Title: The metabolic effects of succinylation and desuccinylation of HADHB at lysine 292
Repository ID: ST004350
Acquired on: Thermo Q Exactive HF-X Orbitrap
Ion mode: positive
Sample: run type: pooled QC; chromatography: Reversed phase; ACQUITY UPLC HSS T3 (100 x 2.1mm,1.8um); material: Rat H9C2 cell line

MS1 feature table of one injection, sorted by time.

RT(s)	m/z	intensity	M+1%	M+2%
274	165.0114	1.7e6	-	-
274	149.0364	1.6e6	-	-
274	556.1447	1.2e6	-	-
274	307.1113	1.1e6	-	-
274	348.0697	7.1e5	-	-
274	171.1496	5.9e6	-	-
274	172.1696	1.3e6	-	-
274	221.1153	1.2e6	-	-
274	161.0959	1.1e6	-	-
274	177.5384	1.0e6	-	-
275	225.0425	1.6e6	-	-
275	251.1642	1.3e6	-	-
275	612.1816	7.1e5	-	-
277	95.0498	1.8e6	-	-
277	243.1568	1.2e6	-	-
277	881.9418	1.0e6	-	-
277	215.1265	9.9e5	-	-
277	347.1642	8.5e5	-	-
277	340.2325	7.5e5	-	-
277	793.5429	1.4e6	-	-
277	267.1227	1.1e6	-	-
277	228.1591	8.1e5	-	-
278	722.8848	2.3e6	92	-
278	556.2301	2.1e6	-	-
278	367.2369	1.4e6	-	-
278	318.2996	1.3e6	-	-
278	147.0308	8.5e5	-	-
278	96.9224	8.2e5	-	-
279	881.6066	3.3e6	-	-
279	209.1173	8.8e5	-	-
279	103.0587	7.5e5	-	-
279	163.1120	7.4e5	-	-
280	318.1738	2.8e6	-	-
280	173.0856	1.8e6	-	-
280	146.9803	9.1e5	-	-
280	295.1516	8.4e5	-	-
280	324.1795	8.1e5	-	-
281	929.9264	9.7e5	-	-
281	153.0771	8.6e5	-	-
283	236.0429	9.2e5	-	-
283	253.1427	7.4e5	-	-
283	139.0177	6.3e6	-	-
283	114.0377	4.8e6	-	-
283	357.0867	3.6e6	18	-
283	881.6620	2.9e6	-	-
283	352.1330	2.0e6	-	-
283	307.1112	1.4e6	-	-
283	121.0285	8.1e5	-	-
283	164.0666	7.4e5	-	-
283	96.0449	7.4e5	-	-
283	659.8262	7.3e5	-	-
284	232.1006	1.4e6	-	-
284	234.9569	7.1e5	-	-
285	177.1271	2.0e6	-	-
285	281.1374	1.6e6	-	-
285	932.4583	9.7e5	-	-
285	186.1493	7.6e5	-	-
285	159.1168	7.5e5	-	-
286	881.7716	1.9e6	-	-
286	291.2417	1.2e6	-	-
286	462.2273	1.2e6	-	-
286	933.2848	2.2e6	-	-
286	169.0858	1.8e6	-	-
286	242.1748	1.7e6	-	-
286	934.7550	8.2e5	-	-
286	356.1893	8.0e5	-	-
287	286.0928	2.0e6	-	-
288	269.1749	9.2e5	-	-
288	684.1981	8.5e5	-	-
289	184.1695	1.7e6	-	-
289	252.1565	1.7e6	-	-
289	312.1232	9.5e5	-	-
289	95.0688	7.8e5	-	-
289	212.1646	8.5e6	12	-
289	881.5476	3.1e6	-	-
289	157.1223	1.6e6	-	-
289	620.9328	9.5e5	-	-
290	261.1261	2.7e6	-	-
290	83.0665	1.3e6	-	-
290	287.0482	1.0e6	-	-
290	120.1020	8.0e5	-	-
291	80.0500	1.0e7	-	-
291	95.0497	1.7e6	-	-
292	144.9824	2.0e6	-	-
292	113.0964	1.0e6	-	-
292	225.1483	7.9e5	-	-
292	132.0658	7.0e5	-	-
292	835.1510	3.2e6	-	-
292	244.1902	1.0e6	-	-
294	881.6624	2.8e6	-	-
294	249.1473	1.4e6	-	-
294	227.1645	1.2e6	-	-
294	793.3870	1.2e6	-	-
294	364.1209	1.2e6	-	-
294	155.9742	8.4e5	-	-
294	218.9844	7.4e5	-	-
294	419.3162	7.0e5	-	-
295	232.1371	5.2e6	11	-
295	200.1643	2.1e6	-	-
295	991.4838	1.7e6	-	-
295	171.1376	1.2e6	-	-
295	191.1430	1.1e6	-	-
295	297.1375	8.9e5	-	-
295	269.1356	8.7e5	-	-
295	519.1357	7.7e5	-	-
295	257.2226	3.9e6	-	-
295	198.1857	2.9e6	-	-
295	238.1773	1.9e6	-	-
295	181.1587	1.7e6	-	-
295	163.1478	1.2e6	-	-
295	396.1461	1.1e6	-	-
295	516.1834	8.3e5	-	-
295	170.1541	8.0e5	-	-
295	297.1678	7.8e5	-	-
296	934.4624	1.0e6	-	-
296	307.5103	8.5e5	-	-
296	251.0472	7.5e5	-	-
297	558.2495	4.3e6	-	-
297	209.1320	2.1e6	-	-
297	560.2443	2.1e6	-	-
297	526.2227	1.3e6	-	-
297	222.1850	8.6e5	-	-
297	208.1553	8.2e5	-	-
298	340.1580	4.7e6	-	-
298	180.1025	1.5e6	-	-
298	197.1175	8.7e5	-	-
298	103.0588	7.5e5	-	-
298	202.2163	2.3e6	-	-
298	237.1840	1.9e6	-	-
298	178.0991	1.3e6	-	-
298	163.1120	7.6e5	-	-
299	290.2684	4.2e6	20	-
299	332.1886	2.5e6	-	-
299	111.5190	1.5e6	-	-
299	546.1928	1.3e6	-	-
299	179.1068	1.2e6	-	-
299	293.1959	1.0e6	-	-
299	618.3085	9.5e5	-	-
299	384.2957	9.0e5	-	-
299	211.1696	9.0e5	-	-
299	284.9719	7.5e5	-	-
300	159.1170	3.9e6	-	-
300	197.1535	1.3e6	-	-
300	252.1056	1.2e6	-	-
300	117.0704	8.6e5	-	-
300	181.1222	3.1e6	-	-
300	153.1276	2.6e6	-	-
300	199.1328	1.6e6	-	-
300	118.0472	1.5e6	-	-
300	221.1153	1.2e6	-	-
300	123.0494	1.1e6	-	-
300	361.1782	1.1e6	-	-
300	334.2947	8.6e5	-	-
300	98.0606	7.0e5	-	-
301	241.1779	1.3e6	-	-
301	258.1707	1.2e6	-	-
301	480.1822	9.8e5	-	-
302	262.2372	2.7e6	-	-
302	219.1224	1.6e6	-	-
302	901.2185	1.0e6	-	-
303	588.2570	1.4e6	-	-
303	228.1593	8.6e5	-	-
303	136.0757	7.9e5	-	-
303	115.9646	7.3e5	-	-
304	241.1045	9.9e6	12	-
304	145.0649	5.0e6	-	-
304	163.0751	4.2e6	-	-
304	135.0808	1.7e6	-	-
304	901.4642	1.5e6	-	-
304	193.1227	1.3e6	-	-
304	93.0704	9.7e5	-	-
304	207.1383	9.6e5	-	-
304	472.3492	7.3e5	-	-
304	95.0689	7.0e5	-	-
304	167.9934	6.1e6	-	-
304	359.2373	2.5e6	-	-
304	229.1440	2.0e6	-	-
304	133.1014	1.4e6	-	-
304	244.2270	9.4e5	-	-
304	88.1127	7.5e5	-	-
304	144.0806	7.0e5	-	-
305	181.0281	8.4e6	11	-
305	236.1486	3.5e6	-	-
305	183.9885	2.5e6	-	-
305	318.1739	1.7e6	-	-
305	141.1274	9.2e5	-	-
305	165.1276	8.4e5	-	-
305	264.2313	7.4e5	-	-
306	388.2254	6.0e6	26	-
306	310.1133	8.5e5	-	-
306	153.9931	7.1e5	-	-
307	526.2559	5.0e6	29	-
307	269.1567	3.6e6	-	-
307	119.0857	3.0e6	-	-
307	350.1591	2.0e6	-	-
307	636.2775	1.8e6	-	-
307	347.1644	1.7e6	-	-
307	206.1357	1.2e6	-	-
307	236.9569	1.2e6	-	-
307	398.2742	9.1e5	-	-
307	209.0805	7.6e5	-	-
307	300.2890	3.0e6	-	-
307	612.1816	9.5e5	-	-
307	121.0235	9.0e5	-	-
307	83.0500	7.2e5	-	-
308	295.1109	2.3e6	-	-
308	136.9403	1.0e6	-	-
308	291.2528	8.4e5	-	-
308	203.1430	7.0e5	-	-
309	221.1542	8.5e6	18	-
309	215.9829	1.2e6	-	-
309	352.1226	7.9e5	-	-
309	298.1629	9.4e5	-	-
309	704.2638	8.5e5	-	-
309	153.0406	7.2e5	-	-
310	237.1487	2.7e6	-	-
310	277.1414	2.4e6	-	-
310	255.1580	2.0e6	-	-
310	95.0444	1.7e6	-	-
310	510.1937	1.6e6	-	-
310	219.1380	1.5e6	-	-
310	364.1755	1.3e6	-	-
310	572.2113	1.1e6	-	-
310	111.0441	1.1e6	-	-
310	782.5714	1.0e6	-	-
310	294.1878	7.7e5	-	-
310	381.2532	7.6e5	-	-
311	180.1747	8.4e6	14	-
311	163.1477	3.6e6	-	-
311	181.1586	3.3e6	-	-
311	245.1743	2.7e6	-	-
311	209.1533	2.7e6	-	-
311	227.1653	2.1e6	-	-
311	208.1696	1.7e6	-	-
311	124.1121	1.6e6	-	-
311	337.1906	1.6e6	-	-
311	138.1280	1.4e6	-	-
311	193.1338	8.4e5	-	-
311	106.0655	8.1e5	-	-
311	128.1074	7.7e5	-	-
312	188.1072	2.4e6	-	-
312	191.1429	1.1e6	-	-
312	156.1385	9.8e5	-	-
312	111.5413	9.6e5	-	-
313	338.1432	2.4e6	-	-
313	295.0211	2.4e6	-	-
313	174.0916	2.0e6	-	-
313	381.1467	1.3e6	-	-
313	183.1013	1.1e6	-	-
313	80.9483	7.9e5	-	-
313	328.1760	1.0e6	-	-
313	281.1378	8.5e5	-	-
314	216.1598	3.3e6	-	-
314	260.1683	2.1e6	-	-
314	734.5612	1.5e6	-	-
314	139.0755	1.3e6	-	-
314	83.0663	1.3e6	-	-
314	750.5362	1.1e6	-	-
314	258.2062	8.6e5	-	-
314	684.1981	7.3e5	-	-
315	230.1752	3.6e6	-	-
315	452.1897	3.1e6	-	-
315	213.1492	2.6e6	-	-
315	235.1309	2.3e6	-	-
315	280.1361	9.6e5	-	-
315	560.2448	7.0e6	29	-
315	137.0961	2.2e6	-	-
315	83.0549	1.0e6	-	-
315	759.5667	8.4e5	-	-
315	527.3196	7.9e5	-	-
315	121.0235	7.2e5	-	-
317	81.5211	4.8e6	-	-
317	195.0650	2.7e6	-	-
317	705.5826	1.6e6	-	-
317	294.1736	1.3e6	-	-
317	253.1617	1.2e6	-	-
317	479.1891	9.3e5	-	-
318	232.1902	6.0e6	-	-
318	219.1014	3.3e6	-	-
318	184.1693	1.4e6	-	-
318	340.1949	5.2e6	25	-
318	230.2111	2.1e6	-	-
318	791.1196	1.3e6	-	-
318	346.2041	1.3e6	-	-
318	796.4910	1.2e6	-	-
318	180.1022	1.1e6	-	-
318	277.1270	1.1e6	-	-
318	151.0753	8.4e5	-	-
319	137.1323	2.7e6	-	-
319	807.4982	1.9e6	-	-
321	302.3062	2.1e6	-	-
321	151.1481	1.2e6	-	-
322	292.1533	7.6e6	14	-
322	524.2086	6.6e6	26	-
322	214.1804	4.7e6	-	-
322	147.0806	1.3e6	-	-
322	762.5866	8.9e5	-	-
322	222.1123	8.6e5	-	-
322	269.1568	8.4e5	-	-
322	241.1439	7.4e5	-	-
322	233.6575	7.3e5	-	-
322	490.2593	2.4e6	27	-
322	247.1334	1.4e6	-	-
322	286.9585	1.4e6	-	-
322	759.5779	8.5e5	-	-
323	80.0500	9.8e6	-	-
323	261.1120	5.5e6	-	-
323	275.1274	2.1e6	-	-
323	310.1640	1.9e6	-	-
323	293.1380	1.4e6	-	-
323	284.9597	1.4e6	-	-
324	425.2782	3.8e6	30	-
324	267.1596	2.9e6	-	-
324	348.3113	2.6e6	25	-
324	306.1699	2.5e6	-	-
324	233.1176	1.8e6	-	-
324	249.1481	1.2e6	-	-
324	243.2077	1.0e6	-	-
324	101.0715	9.6e5	-	-
324	243.1017	8.7e5	-	-
324	396.1492	2.0e6	-	-
324	301.0102	1.6e6	-	-
324	332.1887	1.1e6	-	-
324	563.7113	1.0e6	-	-
324	269.1747	1.0e6	-	-
324	197.1176	7.4e5	-	-
325	163.0750	7.5e6	-	-
325	145.0648	3.8e6	-	-
325	322.2579	3.4e6	-	-
325	135.0809	2.6e6	-	-
325	133.0651	2.3e6	-	-
325	277.2360	1.3e6	-	-
325	442.3362	8.9e5	-	-
326	80.0500	9.6e6	-	-
326	219.1013	2.5e6	-	-
326	268.1535	2.2e6	-	-
326	342.1741	1.5e6	-	-
326	289.2377	1.2e6	-	-
326	373.2557	1.0e6	-	-
326	120.1019	8.4e5	-	-
327	258.2215	6.2e6	23	-
327	368.2999	3.1e6	-	-
327	177.1271	2.9e6	-	-
327	333.2635	2.4e6	-	-
327	239.1640	2.0e6	-	-
327	276.2328	5.3e6	-	-
327	230.1356	2.9e6	39	-
327	431.2053	1.4e6	-	-
327	113.0964	1.1e6	-	-
327	140.0686	8.3e5	-	-
328	359.2876	7.0e6	27	-
328	345.1554	4.0e6	-	-
328	362.1818	2.8e6	-	-
328	300.2898	2.8e6	-	-
328	358.2809	2.5e6	-	-
328	395.3089	2.4e6	-	-
328	281.1387	1.1e6	-	-
328	304.2855	7.8e5	-	-
329	224.0922	2.0e6	-	-
329	261.2060	1.3e6	-	-
329	243.1591	1.1e6	-	-
329	282.1522	1.1e6	-	-
329	96.9223	9.8e5	-	-
329	153.0771	7.4e5	-	-
330	168.1385	6.3e6	-	-
330	592.2199	3.5e6	-	-
330	459.2650	1.1e6	-	-
330	219.1380	8.7e5	-	-
330	601.3361	7.3e5	-	-
330	604.3244	2.0e6	-	-
330	265.1433	9.4e5	-	-
331	361.1783	3.2e6	-	-
331	141.0913	1.3e6	-	-
331	396.1490	9.9e5	-	-
331	483.3268	7.8e5	-	-
332	292.2065	3.8e6	-	-
332	412.3254	2.8e6	-	-
332	258.2065	1.8e6	-	-
332	240.1963	1.8e6	-	-
332	354.2405	1.6e6	-	-
332	583.3250	1.5e6	-	-
332	225.1851	8.9e5	-	-
333	111.0397	8.2e6	-	-
333	322.2582	5.4e6	-	-
333	305.2314	3.9e6	-	-
333	185.1537	1.5e6	-	-
333	149.1324	1.4e6	-	-
333	167.1431	1.4e6	-	-
333	419.3163	9.6e5	-	-
333	207.1383	8.9e5	-	-
333	121.0285	7.2e5	-	-
333	310.2161	9.2e6	-	-
333	109.5217	3.8e6	-	-
333	245.1163	3.5e6	-	-
333	311.2197	3.5e6	-	-
333	338.1427	3.2e6	-	-
333	263.1279	3.2e6	-	-
333	111.5189	2.5e6	-	-
333	327.2145	2.3e6	-	-
333	456.3523	1.5e6	-	-
